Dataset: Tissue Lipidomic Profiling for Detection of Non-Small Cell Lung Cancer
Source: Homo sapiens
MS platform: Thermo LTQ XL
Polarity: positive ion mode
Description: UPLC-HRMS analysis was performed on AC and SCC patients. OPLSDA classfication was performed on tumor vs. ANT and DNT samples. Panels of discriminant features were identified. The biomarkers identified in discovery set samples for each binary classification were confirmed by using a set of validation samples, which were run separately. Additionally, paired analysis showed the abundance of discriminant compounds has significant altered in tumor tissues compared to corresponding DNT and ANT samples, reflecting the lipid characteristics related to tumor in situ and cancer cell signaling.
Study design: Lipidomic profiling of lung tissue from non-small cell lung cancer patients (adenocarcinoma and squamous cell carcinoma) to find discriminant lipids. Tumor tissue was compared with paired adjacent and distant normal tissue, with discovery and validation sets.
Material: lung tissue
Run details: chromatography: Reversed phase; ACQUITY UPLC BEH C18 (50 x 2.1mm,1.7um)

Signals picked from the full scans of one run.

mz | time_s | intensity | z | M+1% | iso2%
122.071 | 764 | 6.8e5 | - | - | -
793.633 | 764 | 6.1e5 | - | - | -
366.373 | 764 | 5.8e5 | - | - | -
862.629 | 764 | 5.3e5 | - | - | -
251.185 | 764 | 5.1e5 | - | - | -
601.572 | 765 | 1.4e6 | - | - | -
274.274 | 766 | 2.3e6 | 1 | 21 | -
296.258 | 766 | 1.1e6 | - | - | -
443.421 | 766 | 9.3e5 | - | - | -
652.624 | 766 | 8.5e5 | - | - | -
146.980 | 766 | 7.5e5 | - | - | -
209.081 | 766 | 5.8e5 | - | - | -
102.092 | 767 | 5.2e6 | - | - | -
802.687 | 767 | 3.9e6 | 1 | 26 | -
1109.775 | 767 | 2.1e6 | 1 | 42 | -
862.667 | 768 | 1.3e6 | 1 | 53 | -
763.639 | 768 | 8.1e5 | - | - | -
990.737 | 768 | 6.9e5 | - | - | -
638.571 | 770 | 5.6e6 | 1 | 47 | 14
849.705 | 770 | 2.4e6 | 1 | 58 | -
833.616 | 770 | 2.4e6 | 1 | 22 | -
144.982 | 770 | 1.5e6 | - | - | -
660.504 | 770 | 9.2e5 | - | - | -
162.112 | 770 | 7.5e5 | - | - | -
706.538 | 770 | 7.2e5 | - | - | -
640.624 | 770 | 5.4e5 | - | - | -
343.296 | 770 | 5.2e5 | - | - | -
775.669 | 771 | 3.9e6 | 1 | 43 | 16
796.667 | 771 | 1.2e6 | 1 | 55 | -
274.092 | 771 | 8.3e5 | - | - | -
906.604 | 771 | 6.4e5 | - | - | -
599.503 | 771 | 5.9e5 | - | - | -
839.673 | 771 | 5.9e5 | - | - | -
352.321 | 771 | 5.3e5 | - | - | -
762.636 | 773 | 1.7e6 | - | - | -
810.680 | 773 | 1.2e6 | - | - | -
1177.781 | 773 | 1.0e6 | 1 | 65 | -
642.580 | 773 | 8.1e5 | - | - | -
880.678 | 773 | 7.4e5 | - | - | -
136.022 | 773 | 7.4e5 | - | - | -
706.574 | 774 | 3.7e6 | 1 | 38 | -
337.274 | 774 | 7.2e5 | - | - | -
815.332 | 776 | 1.0e6 | - | - | -
284.295 | 776 | 5.7e5 | - | - | -
851.638 | 778 | 4.3e6 | 1 | 54 | 24
813.809 | 778 | 2.0e6 | 2 | 93 | -
871.737 | 778 | 1.9e6 | - | - | -
813.764 | 779 | 9.2e6 | 1 | 44 | 13
118.065 | 779 | 7.0e5 | - | - | -
813.787 | 780 | 3.8e6 | 1 | 43 | -
832.612 | 782 | 4.3e6 | - | - | -
203.418 | 782 | 3.7e6 | - | - | -
426.319 | 782 | 1.3e6 | 2 | 54 | -
872.739 | 782 | 1.1e6 | - | - | -
833.158 | 782 | 1.1e6 | - | - | -
203.546 | 782 | 5.5e5 | - | - | -
815.316 | 783 | 1.0e6 | - | - | -
832.658 | 783 | 6.1e5 | - | - | -
203.669 | 784 | 1.5e6 | - | - | -
624.628 | 784 | 9.2e5 | - | - | -
269.211 | 784 | 6.1e5 | - | - | -
108.079 | 784 | 6.0e5 | - | - | -
817.693 | 785 | 7.4e6 | - | - | -
291.216 | 785 | 8.1e5 | - | - | -
632.625 | 785 | 7.4e5 | - | - | -
974.741 | 788 | 3.8e6 | - | - | -
625.633 | 788 | 6.0e5 | - | - | -
733.592 | 789 | 5.9e6 | - | - | -
795.673 | 789 | 1.0e6 | - | - | -
108.080 | 789 | 7.9e5 | - | - | -
994.715 | 789 | 6.4e5 | - | - | -
826.627 | 789 | 6.0e5 | - | - | -
809.648 | 792 | 8.8e6 | 1 | 58 | -
845.714 | 792 | 1.2e6 | - | - | -
760.619 | 792 | 6.4e5 | - | - | -
828.686 | 793 | 3.9e6 | - | - | -
848.614 | 793 | 1.4e6 | - | - | -
101.096 | 793 | 5.8e5 | - | - | -
196.914 | 794 | 2.1e6 | - | - | -
954.725 | 794 | 1.9e6 | 1 | 67 | -
197.165 | 794 | 9.7e5 | - | - | -
226.120 | 794 | 8.7e5 | - | - | -
337.274 | 794 | 5.4e5 | - | - | -
844.666 | 796 | 4.1e6 | - | - | -
185.077 | 796 | 2.1e6 | - | - | -
819.692 | 797 | 3.7e6 | 1 | 56 | -
735.605 | 797 | 8.8e5 | - | - | -
946.719 | 798 | 6.8e6 | 1 | 51 | -
791.680 | 798 | 3.3e6 | - | - | -
209.081 | 798 | 6.4e5 | - | - | -
858.620 | 800 | 3.3e6 | - | - | -
900.682 | 800 | 1.3e6 | - | - | -
761.219 | 800 | 1.1e6 | - | - | -
657.235 | 800 | 9.4e5 | - | - | -
186.044 | 800 | 8.6e5 | - | - | -
292.102 | 800 | 6.5e5 | - | - | -
284.331 | 800 | 6.5e5 | - | - | -
184.069 | 800 | 5.5e5 | - | - | -
918.694 | 801 | 9.2e6 | 1 | 52 | -
782.649 | 801 | 7.1e6 | 1 | 52 | -
